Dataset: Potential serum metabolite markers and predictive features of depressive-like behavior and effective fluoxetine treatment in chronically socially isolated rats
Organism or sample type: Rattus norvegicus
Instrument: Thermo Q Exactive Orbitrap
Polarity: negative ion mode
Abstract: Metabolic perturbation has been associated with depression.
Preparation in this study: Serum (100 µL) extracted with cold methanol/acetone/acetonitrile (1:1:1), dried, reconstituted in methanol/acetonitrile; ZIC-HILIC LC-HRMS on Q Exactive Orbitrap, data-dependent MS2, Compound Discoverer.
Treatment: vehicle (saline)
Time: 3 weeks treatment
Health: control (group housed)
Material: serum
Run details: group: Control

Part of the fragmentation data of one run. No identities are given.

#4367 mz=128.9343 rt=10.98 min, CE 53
117.6866	100
110.0402	98
67.9597	96
63.8290	88

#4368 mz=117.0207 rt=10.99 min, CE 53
117.0205	48
73.0297	100
71.0504	56
59.0139	74

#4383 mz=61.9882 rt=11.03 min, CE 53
61.9883	100

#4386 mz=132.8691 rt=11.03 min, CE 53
132.8691	100
115.0053	13
72.9931	5
67.9464	4
53.0777	4
51.9750	5

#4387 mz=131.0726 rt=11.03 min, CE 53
131.0727	100
85.0664	94
85.0300	87
78.0471	36

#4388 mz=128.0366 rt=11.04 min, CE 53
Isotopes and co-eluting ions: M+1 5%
128.0365	100
82.9017	33
80.9911	36
68.9078	29
54.9385	28

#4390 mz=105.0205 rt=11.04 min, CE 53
105.0200	100
102.7649	69
72.9933	57
62.4510	55

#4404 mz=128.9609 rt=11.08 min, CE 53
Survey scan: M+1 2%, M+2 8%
115.8163	85
112.5661	74
109.2597	77
97.1564	83
84.9439	100
77.1427	75
50.8294	63

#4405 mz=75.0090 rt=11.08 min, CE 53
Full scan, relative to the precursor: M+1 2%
75.0089	100
63.8897	5
56.8396	4

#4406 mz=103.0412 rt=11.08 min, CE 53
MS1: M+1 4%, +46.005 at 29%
103.0412	98
73.0297	63
59.0138	100
57.0344	40
52.0726	18

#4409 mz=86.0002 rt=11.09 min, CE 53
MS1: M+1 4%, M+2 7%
86.0002	100
69.0426	22
62.6147	19
60.4100	20
59.4785	25
59.4756	20
57.7369	21

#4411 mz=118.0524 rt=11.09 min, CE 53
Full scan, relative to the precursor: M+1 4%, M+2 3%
118.0531	39
74.0251	100
72.0092	70
63.1449	27
53.8376	28
53.5562	29

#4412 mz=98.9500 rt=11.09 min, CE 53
98.9501	100
82.9547	14
70.5299	11
66.7105	12
63.2846	11
57.4229	14
50.5194	11

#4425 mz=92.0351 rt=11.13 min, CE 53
92.0353	100
78.2274	11
62.6600	11
57.6964	10

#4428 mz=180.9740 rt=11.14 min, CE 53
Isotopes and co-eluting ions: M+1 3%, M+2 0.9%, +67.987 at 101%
129.1648	5
129.0976	6
125.0734	6
124.9006	6
112.9871	100
91.9749	11
59.0663	6
57.0022	6

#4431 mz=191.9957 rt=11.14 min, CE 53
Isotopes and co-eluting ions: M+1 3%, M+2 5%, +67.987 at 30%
124.0087	70
79.9577	100

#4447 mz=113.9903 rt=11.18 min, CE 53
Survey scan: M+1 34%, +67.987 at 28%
91.9753	100
84.9910	58
79.3691	57
79.1806	60
77.6465	46
66.4855	48
62.7452	56
51.7861	48

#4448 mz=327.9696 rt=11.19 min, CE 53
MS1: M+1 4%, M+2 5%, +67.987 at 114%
259.9817	2
191.9961	17
124.0087	76
106.9817	2
91.9774	4
91.9715	3
79.9577	100

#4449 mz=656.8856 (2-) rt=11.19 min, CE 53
656.8884	2
588.8985	10
520.9104	37
452.9227	16
384.9355	26
316.9475	6
248.9605	4
180.9740	4
112.9872	100

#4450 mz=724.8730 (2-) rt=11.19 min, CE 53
724.8718	4
656.8864	7
588.8984	40
520.9104	17
452.9231	27
384.9352	6
316.9478	7
248.9601	5
180.9738	6
112.9871	100

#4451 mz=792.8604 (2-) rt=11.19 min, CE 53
1064.8138	4
996.8216	5
928.8362	4
792.8621	9
724.8752	16
656.8860	58
588.8983	34
520.9102	52
452.9215	12
384.9355	12
316.9472	7
248.9603	9
180.9741	10
112.9872	100

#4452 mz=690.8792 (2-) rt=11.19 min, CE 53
1026.6688	5
860.8371	8
792.8640	16
724.8685	10
656.8837	15
588.8979	19
520.9084	17
452.9240	16
384.9342	11
342.3288	5
316.9482	10
248.9622	10
180.9741	10
112.9871	100

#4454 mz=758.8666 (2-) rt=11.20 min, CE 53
1064.8107	8
996.8122	10
928.8362	13
860.8442	13
792.8649	10
724.8752	9
656.8837	12
588.8981	10
520.9108	9
452.9245	8
316.9488	10
248.9606	15
180.9742	11
112.9871	100

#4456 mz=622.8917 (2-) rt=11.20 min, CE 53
249.7809	38
249.6158	38
128.5377	35
91.9771	100
91.9015	31
90.9886	33

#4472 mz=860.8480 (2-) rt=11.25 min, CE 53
1268.7827	10
1132.8026	11
996.8171	12
860.8508	17
792.8594	31
724.8740	100
656.8864	44
588.8983	99
520.9092	23
452.9234	23
384.9348	12
316.9471	10
248.9606	22
180.9741	26

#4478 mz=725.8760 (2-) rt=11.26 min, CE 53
725.8679	3
657.8878	9
589.9017	32
588.8991	10
521.9150	13
520.9089	7
453.9268	22
452.9230	15
384.9358	4
316.9483	7
248.9609	4
180.9740	6
113.9904	18
112.9871	100

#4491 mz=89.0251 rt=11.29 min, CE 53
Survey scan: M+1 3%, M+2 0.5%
89.0250	100
87.0094	3
71.0139	3

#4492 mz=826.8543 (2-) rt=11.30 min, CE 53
1200.7891	98
1132.7963	77
1064.8138	77
996.8248	74
928.8419	61
860.8477	63
792.8643	67
724.8766	60
656.8846	49
520.9116	69
384.9355	57
316.9481	73
248.9603	100
180.9734	86

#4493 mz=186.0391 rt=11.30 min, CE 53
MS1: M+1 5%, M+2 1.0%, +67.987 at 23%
186.0390	2
118.0525	100
74.0249	57
72.0092	33

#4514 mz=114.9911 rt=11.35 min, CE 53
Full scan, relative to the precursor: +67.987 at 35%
111.3235	76
110.2392	100
102.9032	82
88.5770	82
56.6009	82
52.9188	76

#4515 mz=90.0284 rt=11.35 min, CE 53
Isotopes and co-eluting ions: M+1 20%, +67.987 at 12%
90.0285	100
71.0212	4
52.6913	4

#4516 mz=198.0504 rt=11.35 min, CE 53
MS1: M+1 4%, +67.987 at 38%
156.0292	3
130.0634	12
112.0534	3
91.9761	6
88.0411	100

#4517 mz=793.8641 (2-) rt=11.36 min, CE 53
1169.4071	8
793.8641	12
725.8797	12
657.8927	38
656.8876	13
589.9025	17
588.8980	11
521.9141	30
520.9090	15
452.9232	8
248.9614	11
180.9740	10
113.9900	11
112.9871	100

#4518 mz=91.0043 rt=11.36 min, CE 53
87.1638	84
76.3588	100
56.3465	69

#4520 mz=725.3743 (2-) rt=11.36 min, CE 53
656.8861	7
588.8984	34
520.9100	15
452.9227	30
384.9351	6
316.9481	7
248.9602	3
180.9740	6
112.9871	100

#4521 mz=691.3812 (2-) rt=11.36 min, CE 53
740.6320	6
724.8789	7
656.8820	9
588.8970	11
520.9075	14
512.8229	6
452.9232	10
384.9352	7
316.9474	9
248.9604	11
199.7279	5
180.9736	12
157.6889	6
112.9870	100

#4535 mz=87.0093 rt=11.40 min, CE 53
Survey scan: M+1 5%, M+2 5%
87.0091	100
74.8816	15
70.8507	15
51.3025	13
50.0042	15

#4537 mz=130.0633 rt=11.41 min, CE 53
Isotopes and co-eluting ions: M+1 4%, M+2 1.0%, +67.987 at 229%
88.0410	100
61.9882	2

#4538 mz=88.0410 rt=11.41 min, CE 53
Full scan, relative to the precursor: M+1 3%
88.0411	100
77.6491	1
69.2253	1
59.4212	1
58.6432	1
55.2680	1
50.6258	1

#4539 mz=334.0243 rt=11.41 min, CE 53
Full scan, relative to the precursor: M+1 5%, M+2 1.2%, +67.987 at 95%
251.7771	2
198.0507	15
130.0634	14
112.9871	10
91.9766	4
91.9716	3
88.0410	100

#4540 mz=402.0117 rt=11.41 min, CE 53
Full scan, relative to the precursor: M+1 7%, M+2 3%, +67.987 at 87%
334.0248	8
266.0367	8
198.0501	9
180.9734	4
130.0635	18
112.9870	14
112.0530	3
91.9764	3
91.9713	2
88.0411	100

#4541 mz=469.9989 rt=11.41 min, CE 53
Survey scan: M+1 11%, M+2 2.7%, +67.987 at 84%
412.8381	2
402.0125	10
334.0251	14
248.9603	16
197.9905	2
180.9743	3
156.0295	3
130.0634	19
112.9870	26
112.0529	3
88.0411	100

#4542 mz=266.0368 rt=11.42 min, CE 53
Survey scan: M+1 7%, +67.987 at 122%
252.1513	4
233.2366	4
231.2661	3
198.0503	10
130.0634	12
91.9764	9
91.9713	7
88.0411	100
62.9049	3

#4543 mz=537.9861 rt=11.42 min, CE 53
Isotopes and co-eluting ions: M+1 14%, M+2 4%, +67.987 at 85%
537.9872	5
470.0009	5
402.0118	22
348.2633	3
334.0228	4
316.9480	20
248.9605	8
198.0504	4
180.9736	4
156.0287	6
130.0636	24
112.9871	45
91.9733	6
88.0410	100

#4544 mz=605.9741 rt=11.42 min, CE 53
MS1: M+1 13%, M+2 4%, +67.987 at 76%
537.9835	5
469.9984	17
402.0102	7
384.9344	21
334.0238	6
316.9484	7
248.9606	14
198.0500	3
130.0632	21
112.9869	57
112.0528	3
91.9785	4
91.9726	6
88.0410	100

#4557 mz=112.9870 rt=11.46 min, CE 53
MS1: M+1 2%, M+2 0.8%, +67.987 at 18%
104.7077	24
88.6352	25
87.3508	24
86.3567	25
84.9912	100
56.9588	22
54.0909	19
52.7103	21
51.2331	22

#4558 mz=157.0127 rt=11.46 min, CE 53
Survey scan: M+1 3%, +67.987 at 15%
91.9780	3
91.9727	5
89.0250	100

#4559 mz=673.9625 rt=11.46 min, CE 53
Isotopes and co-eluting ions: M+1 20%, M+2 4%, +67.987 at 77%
537.9858	11
499.0304	5
452.9250	11
402.0126	10
320.8502	5
316.9481	20
311.2256	5
253.8149	5
178.8715	5
156.0293	6
130.0635	17
112.9870	71
91.9739	18
88.0410	100

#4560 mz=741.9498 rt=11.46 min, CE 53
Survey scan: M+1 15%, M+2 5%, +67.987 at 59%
663.6584	9
605.9796	10
537.9840	10
384.9349	11
188.8552	7
130.0638	17
112.9872	84
91.9762	8
88.0410	100
82.9025	7
75.1022	8

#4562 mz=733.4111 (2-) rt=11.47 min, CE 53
1431.6005	39
897.6426	38
885.3975	35
770.3625	38
365.2834	30
343.8318	33
287.6934	27
173.8415	29
112.9870	100

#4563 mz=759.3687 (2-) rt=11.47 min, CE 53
996.8302	11
928.8450	11
860.8524	13
792.8593	10
724.8779	11
656.8868	9
588.9014	10
520.9058	10
452.9235	7
384.9346	8
316.9478	12
248.9607	16
180.9743	13
112.9871	100

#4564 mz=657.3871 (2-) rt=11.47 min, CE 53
588.8971	8
520.9106	35
452.9227	16
384.9355	27
316.9478	6
248.9601	4
180.9740	4
112.9871	100

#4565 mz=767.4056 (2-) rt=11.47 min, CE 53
1454.8262	19
1091.0720	18
1089.5500	19
342.6238	15
269.7117	17
222.7690	14
214.5050	15
182.2192	15
149.4490	14
112.9869	100

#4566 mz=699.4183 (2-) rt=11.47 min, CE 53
1138.0013	91
567.3829	89
455.8493	100
296.0275	87
161.0542	81
112.9865	82

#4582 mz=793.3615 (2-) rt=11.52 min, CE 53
1132.8055	5
996.8177	5
928.8367	5
860.8509	7
724.8733	16
656.8857	50
588.8984	31
520.9103	50
452.9224	14
384.9352	13
316.9468	10
248.9606	12
180.9735	9
112.9871	100

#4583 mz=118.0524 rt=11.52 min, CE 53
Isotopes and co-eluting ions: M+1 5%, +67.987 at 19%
118.0524	25
91.9735	9
74.0249	100
72.0092	44

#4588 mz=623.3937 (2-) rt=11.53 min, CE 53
899.4319	32
494.9059	38
420.6839	36
379.2880	31
255.2343	30
220.1508	32
208.1963	37
180.5658	38
111.5855	32
107.9937	33
91.9758	100
91.9706	29

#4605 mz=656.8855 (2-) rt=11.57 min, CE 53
656.8885	2
588.8988	10
520.9103	38
452.9229	16
384.9359	27
316.9470	5
248.9598	4
180.9740	4
112.9872	100

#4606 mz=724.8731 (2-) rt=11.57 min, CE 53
860.8510	2
724.8752	4
656.8871	8
588.8986	38
520.9105	17
452.9232	29
384.9348	6
316.9477	6
248.9601	5
180.9740	6
112.9871	100

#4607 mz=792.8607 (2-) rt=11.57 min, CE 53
1064.8121	5
996.8173	4
860.8467	5
792.8613	11
724.8746	16
656.8864	53
588.8986	34
520.9102	50
452.9223	13
384.9351	11
316.9468	7
248.9607	9
180.9741	11
112.9870	100

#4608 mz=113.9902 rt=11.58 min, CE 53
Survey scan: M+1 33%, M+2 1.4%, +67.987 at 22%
94.4255	32
91.9736	100
63.4600	29
62.7757	30
60.8810	35
60.8701	31
60.2922	31

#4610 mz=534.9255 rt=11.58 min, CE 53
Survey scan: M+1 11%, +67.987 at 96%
483.2786	19
336.0276	19
288.1513	20
203.0188	19
112.9870	100
91.9740	40
59.0136	25

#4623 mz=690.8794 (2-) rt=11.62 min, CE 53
1033.0403	7
915.4827	7
860.8513	13
792.8539	16
724.8740	12
656.8907	13
588.8959	12
520.9077	18
452.9258	16
384.9372	11
316.9484	13
248.9594	11
180.9741	9
112.9871	100

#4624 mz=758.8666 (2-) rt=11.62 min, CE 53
1064.8107	9
996.8171	10
928.8336	9
860.8525	13
792.8710	11
724.8735	10
656.8845	11
588.9000	10
520.9119	11
452.9217	11
316.9483	10
248.9607	15
180.9733	10
112.9871	100

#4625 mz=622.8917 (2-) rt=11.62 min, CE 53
651.5831	38
649.2855	41
164.7871	28
137.3043	30
129.0150	37
91.9771	100
91.9713	69

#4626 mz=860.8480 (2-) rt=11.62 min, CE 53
1200.7816	12
1132.7974	13
1064.8086	13
860.8495	21
792.8610	33
724.8740	100
656.8860	54
588.8981	92
520.9093	26
452.9217	24
384.9348	13
316.9483	14
248.9607	26
180.9738	34

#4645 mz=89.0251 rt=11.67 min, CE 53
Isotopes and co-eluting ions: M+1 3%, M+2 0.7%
89.0251	100
87.0093	2
71.0139	3
71.0106	1

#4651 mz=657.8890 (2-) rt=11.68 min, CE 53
1139.0211	5
969.6859	5
827.1877	5
589.9034	8
521.9114	34
453.9258	15
452.9205	6
385.9395	19
384.9365	9
345.9205	5
233.2788	5
113.9908	22
112.9872	100

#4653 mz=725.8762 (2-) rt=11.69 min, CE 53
1221.7823	5
657.8875	7
589.8998	29
588.8978	8
521.9129	11
518.9403	5
453.9278	15
452.9231	14
236.0134	5
180.9753	5
168.0285	6
113.9905	15
112.9871	100
104.2296	5

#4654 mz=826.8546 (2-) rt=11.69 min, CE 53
1404.7815	43
1200.7920	89
1132.7986	100
1064.8081	81
996.8246	80
928.8349	71
860.8467	78
792.8659	60
724.8765	64
588.8995	51
520.9129	57
384.9372	40
248.9612	100
180.9736	53

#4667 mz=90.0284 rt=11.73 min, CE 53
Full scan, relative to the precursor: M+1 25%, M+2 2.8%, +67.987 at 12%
90.0284	100
63.9642	4
62.4142	5

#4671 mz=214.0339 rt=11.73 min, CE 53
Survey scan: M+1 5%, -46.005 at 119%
168.0291	59
165.8764	5
146.0470	100
140.0343	8
128.0368	52
102.0573	82
100.0415	24
91.9775	11
91.9721	10

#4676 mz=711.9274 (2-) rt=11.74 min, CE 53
711.9291	6
643.9396	12
575.9528	41
563.9207	2
507.9645	10
439.9802	6
304.0029	4
236.0158	94
172.8340	2
168.0289	100
140.0342	6
112.9872	5
100.0414	58
98.0256	4

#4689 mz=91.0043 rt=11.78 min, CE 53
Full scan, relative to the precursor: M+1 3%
78.5552	92
72.4304	89
71.0049	100
66.1889	83

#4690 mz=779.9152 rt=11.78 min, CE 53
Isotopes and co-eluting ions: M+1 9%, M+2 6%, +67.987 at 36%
643.9410	15
469.4147	13
327.3373	14
309.8209	14
300.9758	12
236.0151	69
168.0289	100
156.9052	13
115.0413	10
100.0415	100
91.0543	11

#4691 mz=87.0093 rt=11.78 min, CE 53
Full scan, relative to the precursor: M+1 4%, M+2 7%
87.0093	100
63.9069	18

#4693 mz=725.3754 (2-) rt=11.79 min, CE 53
860.8483	2
792.8651	2
656.8835	8
588.8986	37
520.9106	16
452.9231	24
384.9363	8
316.9475	8
248.9612	5
180.9740	4
112.9871	100

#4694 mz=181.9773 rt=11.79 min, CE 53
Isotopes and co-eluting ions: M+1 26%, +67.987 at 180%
116.1399	24
96.7902	21
91.9730	100
69.9574	21
69.6467	20

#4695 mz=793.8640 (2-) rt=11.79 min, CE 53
1219.3193	16
1176.2314	13
856.2617	17
749.6822	14
725.8809	17
686.7281	13
657.8904	47
589.9003	24
535.8481	14
521.9141	31
520.9086	13
180.9739	15
113.9899	17
112.9871	100

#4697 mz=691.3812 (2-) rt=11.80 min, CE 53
1272.2902	14
724.8724	18
717.8788	13
597.6393	11
588.8940	10
568.9600	11
325.9261	9
290.1112	12
248.9622	26
220.0777	10
215.2405	12
180.9746	12
163.2219	10
112.9871	100

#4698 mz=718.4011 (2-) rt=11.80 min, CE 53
394.6408	60
350.9614	64
297.1790	67
291.4833	69
236.0168	82
177.4444	56
174.0426	100
168.0290	81
118.8133	64

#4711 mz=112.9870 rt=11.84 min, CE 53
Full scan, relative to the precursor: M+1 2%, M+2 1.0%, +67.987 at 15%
91.9731	37
84.9915	100
68.9959	34
64.0847	30

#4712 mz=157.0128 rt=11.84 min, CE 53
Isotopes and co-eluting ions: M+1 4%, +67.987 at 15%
91.9753	2
89.0251	100

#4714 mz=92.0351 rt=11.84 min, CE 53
92.0352	100
89.2175	12
86.6321	12
72.6314	11

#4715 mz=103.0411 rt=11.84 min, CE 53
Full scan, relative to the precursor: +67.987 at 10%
103.0414	42
73.0298	46
59.0138	100
57.0345	34

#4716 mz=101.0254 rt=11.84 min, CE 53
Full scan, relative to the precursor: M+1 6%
101.0253	61
80.8869	34
73.0297	100
71.0142	38
63.9626	32
59.0137	97

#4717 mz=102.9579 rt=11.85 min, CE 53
91.9746	53
73.0298	45
59.0137	100
57.0344	47

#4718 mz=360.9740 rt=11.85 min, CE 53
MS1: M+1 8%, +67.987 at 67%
277.4468	22
174.4256	22
110.1993	19
90.3530	21
89.0250	100
74.8337	21
71.6238	20
66.0505	22
59.6631	17
58.9424	18
57.7190	19
51.5252	15

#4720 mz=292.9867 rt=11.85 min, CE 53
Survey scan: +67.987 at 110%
291.0236	28
157.0127	37
91.9735	39
89.0251	100
50.0159	23

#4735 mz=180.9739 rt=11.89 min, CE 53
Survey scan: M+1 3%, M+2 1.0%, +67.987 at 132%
130.7088	8
130.4112	7
117.8004	7
112.9871	100
104.7689	8
101.9914	7
91.9748	8
87.8306	8
75.2987	6
63.1621	7
51.6363	6

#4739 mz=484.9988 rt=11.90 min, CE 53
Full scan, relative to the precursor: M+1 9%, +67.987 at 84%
417.0100	13
349.0244	39
340.0889	11
248.9599	23
145.0633	100
112.9871	34
91.9744	20
84.0461	15
